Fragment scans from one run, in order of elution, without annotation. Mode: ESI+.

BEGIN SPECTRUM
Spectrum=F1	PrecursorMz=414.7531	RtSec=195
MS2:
87.042,12; 89.058,56; 133.083,100; 177.113,45; 199.125,12
221.140,25; 243.151,22; 406.256,29; 406.751,20; 414.753,17
END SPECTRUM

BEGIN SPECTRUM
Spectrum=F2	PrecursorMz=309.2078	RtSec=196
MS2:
89.056,27; 120.048,21; 122.019,34; 163.076,23; 206.149,43
207.144,45; 227.143,27; 235.168,22; 251.210,100; 284.963,22
END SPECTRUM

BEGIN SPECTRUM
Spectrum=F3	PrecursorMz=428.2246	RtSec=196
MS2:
89.058,93; 131.069,45; 133.084,94; 166.086,66; 177.110,100
191.125,53; 325.227,34; 417.737,36; 425.761,28; 426.289,29
END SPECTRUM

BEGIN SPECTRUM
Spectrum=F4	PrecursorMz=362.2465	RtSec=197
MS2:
215.176,5; 234.190,5; 243.158,6; 251.197,17; 252.204,5
308.219,10; 309.227,6; 326.230,100; 327.234,18; 344.241,16
END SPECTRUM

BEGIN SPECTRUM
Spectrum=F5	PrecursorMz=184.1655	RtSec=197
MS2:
84.042,13; 85.032,8; 97.968,14; 127.112,11; 139.985,11
141.958,24; 142.973,11; 156.139,10; 168.094,12; 184.169,100
END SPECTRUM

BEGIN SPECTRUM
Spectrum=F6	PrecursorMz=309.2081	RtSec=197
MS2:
126.056,81; 139.046,85; 166.085,96; 187.142,100; 231.108,89
251.195,75; 267.036,89; 272.210,67; 272.881,69; 280.216,72
END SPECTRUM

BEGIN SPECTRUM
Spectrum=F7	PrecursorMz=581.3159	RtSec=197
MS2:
185.164,62; 213.158,85; 256.142,26; 312.229,58; 313.226,36
385.185,26; 404.217,31; 475.292,41; 524.784,29; 581.318,100
END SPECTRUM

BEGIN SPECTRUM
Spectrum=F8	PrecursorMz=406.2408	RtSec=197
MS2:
133.083,81; 134.089,46; 169.108,57; 175.089,74; 177.116,47
199.105,64; 221.139,100; 326.231,43; 344.246,43; 399.216,58
END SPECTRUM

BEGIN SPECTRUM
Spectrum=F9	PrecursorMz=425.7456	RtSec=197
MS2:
89.060,29; 133.085,100; 155.098,43; 210.112,26; 254.142,28
261.144,38; 272.141,38; 276.156,53; 388.218,28; 415.243,33
END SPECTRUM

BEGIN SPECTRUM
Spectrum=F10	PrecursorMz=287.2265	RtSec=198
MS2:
127.110,3; 169.122,2; 184.134,2; 184.167,100; 185.174,12
212.002,2; 287.230,20
END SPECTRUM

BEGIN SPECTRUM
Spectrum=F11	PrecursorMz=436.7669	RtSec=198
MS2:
89.057,58; 133.085,100; 134.089,18; 155.099,17; 177.109,53
221.136,31; 243.150,14; 265.166,17; 283.170,21; 428.263,28
END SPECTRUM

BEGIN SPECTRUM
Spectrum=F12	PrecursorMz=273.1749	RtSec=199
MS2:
168.136,24; 185.078,19; 209.167,17; 237.147,12; 237.175,23
249.973,13; 255.166,38; 256.174,5; 273.177,100
END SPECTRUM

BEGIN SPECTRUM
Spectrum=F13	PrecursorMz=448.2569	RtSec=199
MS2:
89.059,33; 133.083,100; 177.111,54; 193.048,28; 343.193,31
428.756,84; 437.270,44; 439.257,57; 439.758,60; 440.254,39
END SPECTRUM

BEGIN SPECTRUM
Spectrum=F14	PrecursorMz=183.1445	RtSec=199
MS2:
97.970,4; 141.959,5; 143.065,2; 156.136,84; 157.142,5
159.969,2; 180.128,2; 183.147,100
END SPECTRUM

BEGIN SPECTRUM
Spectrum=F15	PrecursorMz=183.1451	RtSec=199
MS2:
141.956,3; 143.088,3; 156.136,84; 157.140,7; 159.965,3
161.096,2; 183.147,100
END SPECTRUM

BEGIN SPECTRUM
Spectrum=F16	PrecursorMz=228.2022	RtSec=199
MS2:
156.140,14; 157.084,12; 167.105,3; 183.150,100; 184.149,7
204.968,8; 205.057,8; 208.980,8; 213.141,13; 228.202,37
END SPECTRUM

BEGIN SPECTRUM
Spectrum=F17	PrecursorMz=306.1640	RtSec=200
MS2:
97.062,2; 137.089,3; 152.071,11; 187.089,3; 193.085,2
198.863,2; 216.182,2; 243.131,4; 304.151,2; 306.168,100
END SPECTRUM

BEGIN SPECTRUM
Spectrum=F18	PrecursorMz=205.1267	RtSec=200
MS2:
76.071,8; 171.139,7; 178.119,19; 178.158,9; 196.198,6
205.128,100
END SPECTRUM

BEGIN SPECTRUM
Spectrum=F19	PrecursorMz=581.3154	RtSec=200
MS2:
86.097,31; 185.164,57; 213.156,100; 256.143,33; 312.229,45
344.190,30; 387.200,23; 404.223,24; 475.289,43; 581.313,100
END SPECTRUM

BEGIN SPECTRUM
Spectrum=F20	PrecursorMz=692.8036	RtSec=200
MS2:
401.192,57; 502.241,59; 582.322,79; 582.812,53; 589.282,62
594.352,100; 599.396,46; 601.841,60; 646.595,47; 652.249,45
END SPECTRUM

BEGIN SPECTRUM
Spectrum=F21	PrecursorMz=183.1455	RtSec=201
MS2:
97.968,3; 141.956,11; 156.137,100; 157.140,11; 159.968,7
161.097,5; 161.120,4; 162.018,3; 162.102,3; 183.147,80
END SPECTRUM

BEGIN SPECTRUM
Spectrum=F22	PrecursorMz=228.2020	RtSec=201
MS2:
111.039,78; 148.012,45; 155.089,39; 181.122,41; 183.151,100
184.151,51; 184.171,51; 209.082,25; 209.190,41; 228.202,51
END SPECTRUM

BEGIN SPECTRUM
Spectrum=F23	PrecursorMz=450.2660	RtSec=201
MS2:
89.056,47; 133.082,84; 177.112,100; 193.050,40; 199.123,37
221.133,19; 237.073,53; 243.145,19; 431.193,18; 432.197,38
END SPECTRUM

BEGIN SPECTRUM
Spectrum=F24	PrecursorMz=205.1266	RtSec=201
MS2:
76.073,15; 169.084,2; 170.114,14; 171.134,22; 178.122,9
186.039,12; 187.094,10; 188.123,19; 205.129,100
END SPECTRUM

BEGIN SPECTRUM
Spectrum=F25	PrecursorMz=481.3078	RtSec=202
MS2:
89.058,84; 114.056,66; 131.064,79; 133.085,100; 139.035,67
181.063,68; 322.194,66; 438.295,87; 478.985,65; 479.293,85
END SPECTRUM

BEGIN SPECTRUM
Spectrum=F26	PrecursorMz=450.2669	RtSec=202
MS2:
89.060,36; 133.084,100; 166.088,17; 177.115,55; 193.050,40
213.159,16; 214.110,18; 244.154,18; 261.194,18; 310.188,17
END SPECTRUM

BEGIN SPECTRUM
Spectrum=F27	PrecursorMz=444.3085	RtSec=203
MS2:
103.076,50; 133.083,25; 147.097,41; 205.140,28; 209.101,37
228.123,32; 238.137,33; 250.169,25; 398.426,27; 427.287,100
END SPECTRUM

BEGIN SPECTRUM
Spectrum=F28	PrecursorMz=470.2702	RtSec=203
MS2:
89.059,96; 133.087,100; 147.099,21; 177.111,25; 191.122,21
221.138,47; 243.154,26; 450.767,25; 461.275,22; 468.251,22
END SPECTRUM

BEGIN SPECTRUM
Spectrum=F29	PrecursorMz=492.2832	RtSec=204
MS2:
89.057,48; 133.085,100; 177.113,53; 188.100,25; 193.049,56
475.214,39; 481.311,22; 483.275,56; 483.777,67; 484.282,25
END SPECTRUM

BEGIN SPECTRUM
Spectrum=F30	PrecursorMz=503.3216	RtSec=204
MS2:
129.103,44; 133.084,100; 235.157,48; 237.072,61; 242.140,49
407.662,40; 468.207,40; 472.783,40; 498.021,55; 498.857,41
END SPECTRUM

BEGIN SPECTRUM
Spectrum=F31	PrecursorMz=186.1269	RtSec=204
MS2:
99.061,11; 139.109,15; 140.069,13; 145.105,12; 157.120,12
159.098,13; 163.111,100; 165.117,12; 181.129,18
END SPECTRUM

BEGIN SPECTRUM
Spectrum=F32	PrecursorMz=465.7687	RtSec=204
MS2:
99.042,34; 147.066,48; 150.058,34; 155.098,34; 196.128,38
263.113,38; 272.171,40; 433.236,44; 463.154,38; 463.246,100
END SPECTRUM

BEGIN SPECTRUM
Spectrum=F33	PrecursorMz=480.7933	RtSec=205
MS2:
86.101,30; 89.058,49; 103.037,32; 133.082,47; 140.070,30
147.104,35; 177.110,96; 195.117,34; 221.136,100; 479.261,34
END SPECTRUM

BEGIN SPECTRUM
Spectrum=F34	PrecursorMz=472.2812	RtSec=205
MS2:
89.060,64; 133.086,100; 147.100,35; 177.111,71; 193.051,49
243.156,50; 280.140,78; 405.230,33; 469.256,42; 470.272,36
END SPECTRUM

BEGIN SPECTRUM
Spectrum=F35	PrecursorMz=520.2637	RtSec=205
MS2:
89.061,54; 127.033,63; 129.067,75; 237.075,100; 292.161,64
317.213,65; 397.235,52; 475.220,75; 515.268,84; 517.278,82
END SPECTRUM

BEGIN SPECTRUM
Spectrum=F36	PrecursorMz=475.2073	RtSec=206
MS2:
133.083,50; 177.112,49; 193.049,100; 193.122,26; 195.095,24
197.112,23; 211.106,24; 237.073,27; 241.120,25; 300.183,24
END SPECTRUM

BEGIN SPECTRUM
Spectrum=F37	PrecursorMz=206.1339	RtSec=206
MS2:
76.082,9; 126.086,9; 142.118,10; 163.087,8; 164.920,6
170.115,5; 188.130,10; 206.137,100
END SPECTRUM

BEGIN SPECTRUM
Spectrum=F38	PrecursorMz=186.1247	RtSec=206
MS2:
75.024,20; 85.045,18; 125.130,19; 130.123,22; 158.100,14
163.114,100; 164.120,41; 167.102,23; 181.122,15; 186.128,38
END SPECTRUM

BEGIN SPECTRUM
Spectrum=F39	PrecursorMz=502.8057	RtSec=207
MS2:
89.058,64; 131.069,11; 133.084,100; 177.109,38; 199.125,13
221.136,17; 228.129,11; 353.217,11; 485.298,13; 494.292,10
END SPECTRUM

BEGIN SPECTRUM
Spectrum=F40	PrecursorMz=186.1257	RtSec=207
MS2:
86.091,22; 117.978,11; 121.106,14; 123.039,15; 127.094,19
145.100,17; 163.113,100; 164.037,5; 164.113,17; 168.105,13
END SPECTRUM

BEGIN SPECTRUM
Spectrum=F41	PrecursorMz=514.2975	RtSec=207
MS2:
89.059,78; 103.078,22; 133.084,100; 147.100,26; 177.111,57
221.133,32; 235.150,23; 265.155,22; 442.241,24; 505.287,27
END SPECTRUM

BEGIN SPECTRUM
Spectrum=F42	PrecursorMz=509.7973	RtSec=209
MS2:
103.038,58; 104.042,21; 236.114,20; 243.150,27; 305.223,21
343.205,21; 449.274,37; 507.277,100; 507.951,22; 508.294,48
END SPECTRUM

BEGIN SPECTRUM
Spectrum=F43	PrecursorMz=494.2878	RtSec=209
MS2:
164.085,42; 185.165,100; 188.105,51; 201.126,73; 211.056,55
254.139,46; 390.472,40; 411.249,42; 456.772,53; 478.254,53
END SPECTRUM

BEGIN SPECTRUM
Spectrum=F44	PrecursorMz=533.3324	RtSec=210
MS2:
89.058,37; 103.055,19; 133.085,100; 177.113,50; 193.048,77
469.252,27; 515.335,53; 516.312,26; 519.238,65; 524.824,23
END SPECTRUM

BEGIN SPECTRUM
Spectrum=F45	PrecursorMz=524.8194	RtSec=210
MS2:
89.058,100; 103.036,100; 133.082,77; 147.049,38; 177.110,37
199.119,72; 221.141,100; 240.096,43; 522.287,52; 523.315,54
END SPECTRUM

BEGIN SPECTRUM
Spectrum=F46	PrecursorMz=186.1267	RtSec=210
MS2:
91.041,21; 127.090,17; 145.102,49; 146.107,15; 151.112,25
163.114,51; 164.121,23; 169.089,16; 181.122,55; 186.127,100
END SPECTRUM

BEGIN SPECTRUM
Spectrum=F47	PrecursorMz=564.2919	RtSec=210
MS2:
133.079,44; 208.098,41; 441.273,41; 547.082,61; 555.612,43
558.311,42; 560.912,41; 561.304,100; 562.360,71; 564.298,72
END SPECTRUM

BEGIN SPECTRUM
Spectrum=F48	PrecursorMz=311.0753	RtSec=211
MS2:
92.047,28; 108.043,31; 156.009,58; 156.075,100; 163.093,27
245.102,31; 273.177,20; 293.137,20; 293.212,20; 309.203,21
END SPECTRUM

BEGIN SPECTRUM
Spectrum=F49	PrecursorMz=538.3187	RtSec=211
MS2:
89.057,88; 133.084,95; 177.110,100; 193.047,20; 243.154,24
265.162,25; 482.296,23; 535.821,24; 536.268,24; 538.315,48
END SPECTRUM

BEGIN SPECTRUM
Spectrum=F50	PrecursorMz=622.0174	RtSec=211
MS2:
192.080,9; 216.093,13; 331.949,20; 475.993,10; 540.004,12
588.793,9; 619.002,14; 620.108,9; 620.345,9; 622.022,100
END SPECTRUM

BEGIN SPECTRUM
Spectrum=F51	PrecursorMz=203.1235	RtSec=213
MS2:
95.089,17; 119.083,4; 121.093,17; 139.112,24; 185.118,27
186.119,10; 203.125,100
END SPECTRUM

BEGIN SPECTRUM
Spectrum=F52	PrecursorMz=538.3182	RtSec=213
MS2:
103.039,74; 133.083,98; 155.961,74; 171.121,100; 221.066,77
290.079,84; 386.692,74; 402.215,90; 450.293,79; 536.666,95
END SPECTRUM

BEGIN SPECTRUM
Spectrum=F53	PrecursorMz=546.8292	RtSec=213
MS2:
103.037,60; 129.099,44; 133.072,69; 133.085,100; 157.089,71
203.065,43; 484.244,52; 490.744,48; 529.316,56; 538.188,46
END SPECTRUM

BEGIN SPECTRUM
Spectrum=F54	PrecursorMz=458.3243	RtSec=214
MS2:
115.074,14; 133.082,16; 147.104,18; 205.140,13; 249.168,12
441.308,100; 442.303,13; 443.304,13; 455.771,13; 456.263,14
END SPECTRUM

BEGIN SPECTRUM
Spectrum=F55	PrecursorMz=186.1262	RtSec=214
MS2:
89.044,20; 125.081,24; 127.097,28; 135.084,26; 139.112,20
145.106,100; 161.971,24; 163.116,56; 181.124,29; 186.129,52
END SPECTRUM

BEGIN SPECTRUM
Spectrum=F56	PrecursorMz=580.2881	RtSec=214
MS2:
89.059,100; 133.083,83; 177.110,39; 188.101,27; 193.047,91
265.163,31; 325.131,30; 563.288,31; 564.281,31; 571.323,36
END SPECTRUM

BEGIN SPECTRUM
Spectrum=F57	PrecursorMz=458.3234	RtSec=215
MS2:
87.045,26; 147.097,23; 170.026,17; 205.141,23; 220.164,18
233.180,16; 263.188,21; 441.302,100; 456.323,24; 458.326,27
END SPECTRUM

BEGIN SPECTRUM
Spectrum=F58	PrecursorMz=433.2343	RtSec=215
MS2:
130.083,12; 163.006,13; 208.139,14; 222.140,12; 228.119,100
264.184,10; 269.156,12; 280.139,13; 342.050,13; 375.227,10
END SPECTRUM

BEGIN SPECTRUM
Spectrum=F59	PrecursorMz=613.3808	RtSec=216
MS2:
124.078,19; 133.086,100; 159.103,25; 177.110,72; 187.074,18
217.082,19; 309.192,21; 564.965,19; 610.310,24; 611.324,49
END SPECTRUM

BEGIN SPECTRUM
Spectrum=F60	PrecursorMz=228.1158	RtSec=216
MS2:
157.098,29; 184.167,20; 193.128,23; 209.123,28; 228.119,100
END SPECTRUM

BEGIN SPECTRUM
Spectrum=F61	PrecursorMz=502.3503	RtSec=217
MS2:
113.075,13; 133.086,39; 175.098,12; 175.132,14; 177.110,17
197.129,15; 458.269,13; 485.333,69; 486.329,20; 502.353,100
END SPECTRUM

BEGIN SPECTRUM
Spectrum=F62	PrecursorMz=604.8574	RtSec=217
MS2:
89.058,91; 117.090,26; 133.084,75; 146.092,33; 177.112,100
199.127,28; 221.141,44; 265.163,28; 365.152,25; 600.898,25
END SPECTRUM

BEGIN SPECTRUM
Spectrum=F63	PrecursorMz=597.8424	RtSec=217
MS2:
102.051,49; 133.089,62; 147.065,54; 191.087,53; 312.219,81
522.949,52; 533.998,70; 575.670,69; 595.334,100; 596.321,73
END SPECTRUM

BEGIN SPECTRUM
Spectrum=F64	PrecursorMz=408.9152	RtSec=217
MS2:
89.057,100; 133.083,47; 175.107,36; 177.116,80; 178.113,37
233.125,35; 385.196,30; 402.039,31; 407.245,48; 407.282,63
END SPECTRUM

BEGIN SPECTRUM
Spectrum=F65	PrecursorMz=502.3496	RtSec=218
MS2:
115.073,15; 133.085,33; 177.110,24; 205.138,14; 311.205,14
427.282,15; 485.332,100; 486.337,34; 499.246,18; 500.275,14
END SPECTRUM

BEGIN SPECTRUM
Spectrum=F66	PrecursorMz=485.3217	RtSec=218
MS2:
89.059,100; 176.105,81; 203.097,63; 228.123,71; 263.182,61
275.122,58; 307.212,69; 352.240,65; 452.264,61; 470.314,60
END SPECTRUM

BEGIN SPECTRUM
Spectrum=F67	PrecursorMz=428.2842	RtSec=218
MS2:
133.083,100; 175.097,37; 223.117,34; 228.119,26; 261.126,31
303.153,24; 339.188,32; 380.061,27; 412.260,69; 426.054,27
END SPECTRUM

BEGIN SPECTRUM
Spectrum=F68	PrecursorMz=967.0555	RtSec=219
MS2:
130.105,6; 204.077,8; 248.922,6; 321.936,8; 789.986,11
861.666,8; 922.013,100; 922.237,7; 923.028,15; 924.011,12
END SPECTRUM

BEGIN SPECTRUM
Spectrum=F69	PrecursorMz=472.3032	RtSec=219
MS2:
117.052,35; 132.098,30; 163.109,29; 169.092,30; 174.068,29
253.153,29; 423.478,35; 455.292,43; 468.775,33; 472.307,100
END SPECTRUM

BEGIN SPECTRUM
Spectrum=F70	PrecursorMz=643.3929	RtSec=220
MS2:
89.055,50; 103.072,37; 133.085,100; 177.111,55; 243.154,36
295.684,37; 638.069,39; 640.342,47; 640.589,59; 641.490,33
END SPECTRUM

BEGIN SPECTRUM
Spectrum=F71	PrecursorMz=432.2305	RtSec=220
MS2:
89.055,95; 102.067,56; 133.085,32; 177.109,36; 185.132,33
199.124,45; 221.136,38; 228.119,89; 293.213,53; 432.226,100
END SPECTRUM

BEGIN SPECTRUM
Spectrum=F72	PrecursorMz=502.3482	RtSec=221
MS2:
89.055,30; 102.061,24; 133.085,100; 135.100,22; 201.121,24
219.124,36; 339.203,26; 485.329,59; 494.273,29; 500.309,30
END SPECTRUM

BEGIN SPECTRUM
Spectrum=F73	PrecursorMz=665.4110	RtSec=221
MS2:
87.043,63; 89.062,59; 133.085,76; 173.125,60; 622.007,100
644.094,62; 656.900,63; 660.660,52; 662.160,55; 662.878,53
END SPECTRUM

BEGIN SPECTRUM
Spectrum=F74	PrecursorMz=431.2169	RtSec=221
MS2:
133.083,42; 177.111,55; 228.121,56; 293.212,60; 311.218,29
353.233,22; 368.205,22; 401.181,18; 429.188,21; 431.221,100
END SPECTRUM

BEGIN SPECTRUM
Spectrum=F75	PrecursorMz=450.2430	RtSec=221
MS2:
89.059,52; 131.067,26; 133.085,91; 177.112,100; 178.107,24
195.118,18; 204.133,22; 221.140,35; 300.054,21; 412.742,22
END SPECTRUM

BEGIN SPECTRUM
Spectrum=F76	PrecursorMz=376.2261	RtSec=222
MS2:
147.119,17; 170.115,16; 172.024,16; 188.125,100; 206.130,29
214.129,10; 358.225,45; 359.181,10; 359.225,21; 376.229,98
END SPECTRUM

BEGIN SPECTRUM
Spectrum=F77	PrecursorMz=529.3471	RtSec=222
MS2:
89.058,57; 103.072,52; 133.083,100; 136.072,46; 147.099,81
205.137,37; 312.164,39; 406.227,35; 410.203,37; 521.292,71
END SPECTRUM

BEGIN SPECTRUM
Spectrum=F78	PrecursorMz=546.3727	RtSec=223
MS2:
86.099,40; 133.081,100; 161.084,44; 245.141,48; 324.161,48
443.262,42; 490.310,62; 510.833,66; 529.360,77; 544.364,52
END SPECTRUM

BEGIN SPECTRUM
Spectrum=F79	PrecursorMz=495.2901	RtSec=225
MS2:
89.057,28; 131.071,22; 133.086,100; 144.073,19; 177.112,94
199.123,36; 221.136,43; 309.188,26; 326.954,20; 495.285,30
END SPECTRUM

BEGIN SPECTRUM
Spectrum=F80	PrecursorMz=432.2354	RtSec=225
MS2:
139.113,100; 155.109,28; 173.115,73; 185.070,30; 188.122,57
211.129,34; 228.094,33; 311.226,54; 392.122,28; 428.220,32
END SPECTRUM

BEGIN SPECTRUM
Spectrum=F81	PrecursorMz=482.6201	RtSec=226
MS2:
89.057,41; 120.079,17; 133.084,100; 147.103,21; 175.097,17
177.120,18; 221.132,17; 255.065,22; 308.183,18; 454.271,19
END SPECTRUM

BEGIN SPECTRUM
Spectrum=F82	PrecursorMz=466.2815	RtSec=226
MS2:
133.083,12; 156.077,11; 177.114,12; 211.132,10; 221.139,10
227.141,10; 422.328,11; 449.264,11; 459.550,10; 466.287,100
END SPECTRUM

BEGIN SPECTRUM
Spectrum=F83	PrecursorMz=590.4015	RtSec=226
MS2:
103.072,75; 159.093,100; 205.142,78; 238.105,79; 243.117,67
260.099,72; 453.885,84; 575.213,72; 587.987,73; 588.389,83
END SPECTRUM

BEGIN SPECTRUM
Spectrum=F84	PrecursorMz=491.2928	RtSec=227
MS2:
89.058,29; 133.083,99; 177.109,100; 199.124,29; 217.082,25
237.139,28; 239.113,27; 265.163,40; 439.745,31; 489.237,35
END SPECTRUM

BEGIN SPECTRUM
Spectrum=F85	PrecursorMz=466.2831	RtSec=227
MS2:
99.043,15; 181.074,14; 211.140,15; 280.062,14; 408.203,18
420.284,21; 449.263,17; 463.234,18; 464.258,21; 466.289,100
END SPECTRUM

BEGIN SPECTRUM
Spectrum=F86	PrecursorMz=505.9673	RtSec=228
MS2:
111.040,18; 133.085,100; 134.087,27; 146.093,30; 177.109,35
221.137,29; 232.126,31; 265.163,30; 327.214,21; 334.144,20
END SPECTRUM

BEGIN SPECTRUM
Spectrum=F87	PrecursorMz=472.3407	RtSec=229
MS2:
89.056,42; 117.092,31; 201.123,37; 202.131,30; 229.122,27
334.219,28; 455.329,70; 456.329,39; 462.780,37; 472.342,100
END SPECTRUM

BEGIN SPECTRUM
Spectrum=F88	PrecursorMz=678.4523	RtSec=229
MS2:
177.113,16; 187.104,16; 351.240,17; 437.279,14; 561.817,14
661.434,27; 663.031,14; 676.435,16; 676.631,20; 678.461,100
END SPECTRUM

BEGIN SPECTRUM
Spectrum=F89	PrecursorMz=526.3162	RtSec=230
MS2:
89.057,91; 104.042,24; 124.076,24; 131.073,27; 133.085,100
157.080,28; 168.105,45; 177.112,66; 265.171,33; 524.360,23
END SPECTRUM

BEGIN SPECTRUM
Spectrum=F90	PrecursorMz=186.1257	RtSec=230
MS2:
101.038,8; 127.092,13; 145.104,29; 146.116,7; 147.101,7
158.116,9; 163.113,100; 164.114,7; 168.129,6; 181.123,16
END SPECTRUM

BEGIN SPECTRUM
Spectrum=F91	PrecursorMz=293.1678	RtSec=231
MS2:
159.116,7; 165.127,10; 171.115,9; 189.130,7; 203.090,10
229.162,24; 230.156,13; 247.169,100; 248.176,24; 293.172,48
END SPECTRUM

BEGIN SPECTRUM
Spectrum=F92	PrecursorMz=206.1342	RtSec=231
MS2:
95.049,14; 131.071,9; 133.097,8; 170.116,35; 188.127,22
206.135,100
END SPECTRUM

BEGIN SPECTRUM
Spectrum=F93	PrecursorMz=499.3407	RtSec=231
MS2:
124.081,49; 133.086,65; 173.116,62; 177.112,45; 179.092,35
179.122,35; 205.144,100; 209.150,41; 223.138,37; 492.772,52
END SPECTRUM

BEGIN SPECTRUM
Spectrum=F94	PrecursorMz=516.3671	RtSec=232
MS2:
161.117,43; 201.111,18; 219.156,20; 227.062,17; 327.139,17
490.020,18; 498.789,17; 499.350,98; 508.845,18; 516.370,100
END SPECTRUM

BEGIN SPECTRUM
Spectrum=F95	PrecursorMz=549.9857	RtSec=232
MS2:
89.057,73; 124.079,34; 131.071,32; 133.085,100; 177.112,49
190.115,33; 199.120,37; 221.137,89; 228.136,32; 255.129,32
END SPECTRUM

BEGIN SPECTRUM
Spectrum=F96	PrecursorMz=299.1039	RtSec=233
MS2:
185.133,52; 201.159,35; 226.125,26; 239.239,35; 257.243,58
265.144,27; 272.089,24; 282.170,40; 297.234,24; 299.108,100
END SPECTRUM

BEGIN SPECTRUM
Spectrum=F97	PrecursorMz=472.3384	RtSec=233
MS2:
193.050,56; 194.040,37; 221.139,55; 228.122,30; 321.230,43
373.676,33; 402.227,44; 455.307,50; 470.315,36; 472.344,100
END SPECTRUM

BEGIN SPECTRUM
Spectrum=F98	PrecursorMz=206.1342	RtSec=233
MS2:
103.071,10; 133.055,7; 160.115,3; 170.120,11; 186.964,6
187.114,10; 188.124,20; 189.150,9; 203.061,4; 206.137,100
END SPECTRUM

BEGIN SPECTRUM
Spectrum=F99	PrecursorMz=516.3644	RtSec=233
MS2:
103.075,30; 110.069,31; 177.117,19; 205.149,32; 249.225,20
367.257,19; 401.006,19; 499.353,100; 500.350,44; 512.790,20
END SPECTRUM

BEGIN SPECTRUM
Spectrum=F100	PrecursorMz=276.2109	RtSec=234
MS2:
150.112,7; 151.115,7; 153.064,7; 170.152,100; 170.192,9
171.161,9; 199.140,7; 213.168,13; 229.155,7; 276.209,46
END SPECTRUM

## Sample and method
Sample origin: Homo sapiens
Acquired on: maXis
Preparation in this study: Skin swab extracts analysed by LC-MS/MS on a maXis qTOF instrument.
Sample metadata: material: skin swab extract
Title: skin swabs
Repository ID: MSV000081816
